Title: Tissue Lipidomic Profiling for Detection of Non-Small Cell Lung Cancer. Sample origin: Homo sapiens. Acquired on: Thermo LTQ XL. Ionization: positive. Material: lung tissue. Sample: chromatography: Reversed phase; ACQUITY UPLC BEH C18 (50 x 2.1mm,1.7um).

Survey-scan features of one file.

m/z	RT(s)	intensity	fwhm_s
100.6466	978	1.4e6	3
951.7709	978	1.0e6	15
986.8174	978	8.1e5	8
935.7979	979	2.8e6	16
496.3395	979	1.9e6	10
592.3721	979	6.5e5	13
631.5655	979	5.1e5	6
899.7442	980	5.8e6	9
919.8472	980	5.2e6	17
605.5501	980	4.5e6	9
100.5357	980	3.8e6	7
938.8526	980	3.3e6	13
945.8627	980	3.2e6	17
925.7594	980	3.1e6	10
100.6472	980	2.4e6	7
103.5377	980	7.5e5	9
100.7586	980	7.3e5	7
1081.9589	980	5.9e5	5
579.5344	981	8.8e6	8
909.7861	981	8.6e6	10
894.8459	981	7.0e6	13
920.8627	981	6.2e6	10
946.8786	981	3.8e6	10
103.4262	981	1.1e6	12
973.8953	981	1.0e6	10
570.3593	981	5.7e5	9
873.7289	982	5.8e6	12
917.7912	982	1.6e6	13
936.7990	982	1.5e6	16
1021.8931	982	9.3e5	22
965.8726	982	8.3e5	17
591.5705	982	8.2e5	9
869.7934	982	8.2e5	14
1020.8927	982	7.7e5	19
648.6289	982	6.0e5	6
734.5684	982	5.5e5	56
891.7754	984	2.5e6	8
502.2926	984	2.2e6	9
565.5550	984	2.1e6	10
752.5585	984	1.3e6	8
702.5420	984	6.1e5	7
106.3166	984	5.7e5	24
480.3083	985	8.8e5	8
952.7778	985	6.4e5	8
217.1071	985	5.6e5	19
836.8058	987	6.2e6	8
810.7901	987	3.7e6	7
537.5237	987	3.7e6	7
862.8215	987	3.3e6	10
563.5395	987	3.1e6	8
1034.9085	987	2.8e6	21
841.7614	987	2.2e6	7
962.8168	987	1.5e6	15
990.8837	987	1.0e6	17
589.5549	987	8.9e5	8
978.7940	987	5.8e5	16
632.6339	988	1.2e6	16
815.7445	988	1.1e6	7
1060.9189	988	9.4e5	29
867.7769	988	8.6e5	8
913.7630	988	5.9e5	5
866.8165	989	8.7e6	13
887.7467	989	6.3e5	10
121.1271	989	5.4e5	22
987.8344	990	2.1e6	13
889.8393	990	9.5e5	17
1003.8057	990	7.6e5	15
1086.9274	990	6.3e5	14
1016.8971	990	6.3e5	12
1008.8922	992	7.2e6	20
961.8177	992	2.3e6	16
1013.8503	992	1.3e6	10
1023.9095	992	8.1e5	19
1029.8232	992	5.8e5	7
977.7898	993	8.1e5	15
914.8524	994	3.9e6	12
920.8108	994	5.9e5	14
937.8185	995	2.8e6	10
963.8333	995	2.4e6	10
911.8017	996	4.5e6	8
927.7754	996	1.7e6	8
100.7597	996	1.1e6	8
1022.9084	996	1.0e6	17
966.8845	996	1.0e6	12
121.1259	996	9.9e5	28
953.7912	996	9.6e5	8
979.8058	996	7.6e5	10
100.8712	996	7.3e5	7
103.6503	996	7.2e5	8
984.8936	997	9.0e6	21
922.8768	997	3.4e6	13
940.8684	997	2.6e6	10
948.8913	997	1.9e6	15
607.5656	997	1.6e6	8
1062.9329	997	8.3e5	15
992.9020	997	6.0e5	17
901.7601	999	3.2e6	9
996.8931	999	2.5e6	16
919.8069	999	8.2e5	14
970.8780	1000	2.9e6	22
916.8667	1001	8.1e5	17
1063.9376	1001	6.6e5	17
890.8528	1002	9.8e5	8
591.5706	1002	8.6e5	7
920.8630	1003	4.3e6	10
1036.9230	1003	2.9e6	16
864.8374	1003	2.1e6	8
838.8217	1003	2.0e6	7
565.5550	1003	1.7e6	8
869.7926	1003	8.9e5	9
1041.8813	1003	5.6e5	14
946.8791	1004	4.2e6	9
972.8939	1004	2.5e6	13
843.7771	1004	9.7e5	7
1010.9088	1006	6.5e6	17
1015.8657	1006	1.5e6	13
1025.9270	1007	9.2e5	13
1031.8365	1007	5.9e5	10
989.8498	1008	1.8e6	20
1005.8197	1008	5.8e5	20
994.9165	1009	6.5e5	12
1007.8364	1009	6.1e5	10
1090.9582	1009	5.4e5	10
986.9096	1010	7.2e6	10
939.8345	1010	2.6e6	9
965.8506	1011	2.7e6	9
991.8650	1011	1.8e6	10
968.9009	1011	1.2e6	9
955.8073	1011	8.6e5	8
1024.9219	1011	8.5e5	30
1002.9387	1011	7.7e5	8
1003.0144	1011	5.2e5	9
106.7648	1011	5.2e5	7
913.8185	1013	3.0e6	9
1012.9237	1013	2.8e6	22
981.8219	1013	1.0e6	8
1064.9472	1013	9.1e5	10
929.7921	1013	9.1e5	8
942.8850	1013	9.0e5	13
100.9837	1013	6.0e5	8
998.9084	1014	1.4e6	32
1038.9373	1016	1.6e6	21
944.9007	1016	6.3e5	9
892.8686	1017	8.6e5	8
948.8948	1018	3.6e6	8
1000.9246	1018	1.0e6	13
953.8500	1018	9.5e5	7
918.8848	1018	7.3e5	8
866.8522	1018	6.2e5	5
593.5865	1018	5.6e5	6
922.8794	1020	3.5e6	8
974.9101	1020	2.6e6	8
1039.9426	1020	1.3e6	16
1017.8801	1020	7.7e5	21
979.8668	1020	7.2e5	8
1013.9282	1021	2.0e6	20
1019.8959	1023	5.6e5	9
962.9103	1025	7.5e6	8
988.9258	1025	4.6e6	9
967.8659	1025	2.0e6	8
941.8502	1025	1.6e6	8
993.8808	1025	1.4e6	9
983.8385	1025	7.1e5	7
1066.9622	1025	5.4e5	10
936.8947	1026	5.9e6	7
957.8215	1026	5.5e5	6
1040.9518	1028	7.1e5	23
970.9172	1028	5.5e5	13
1195.1261	1030	5.1e5	5
950.9106	1031	1.4e6	10
976.9256	1031	1.4e6	9
920.9002	1031	7.6e5	8
1003.9424	1031	5.3e5	15
121.1189	1035	5.2e5	14
990.9414	1038	2.6e6	7
1016.9567	1038	8.5e5	10
995.8969	1038	6.3e5	7
964.9260	1039	2.0e6	8
969.8814	1039	5.3e5	8
121.1180	1051	5.8e5	74
121.1182	1073	5.8e5	23
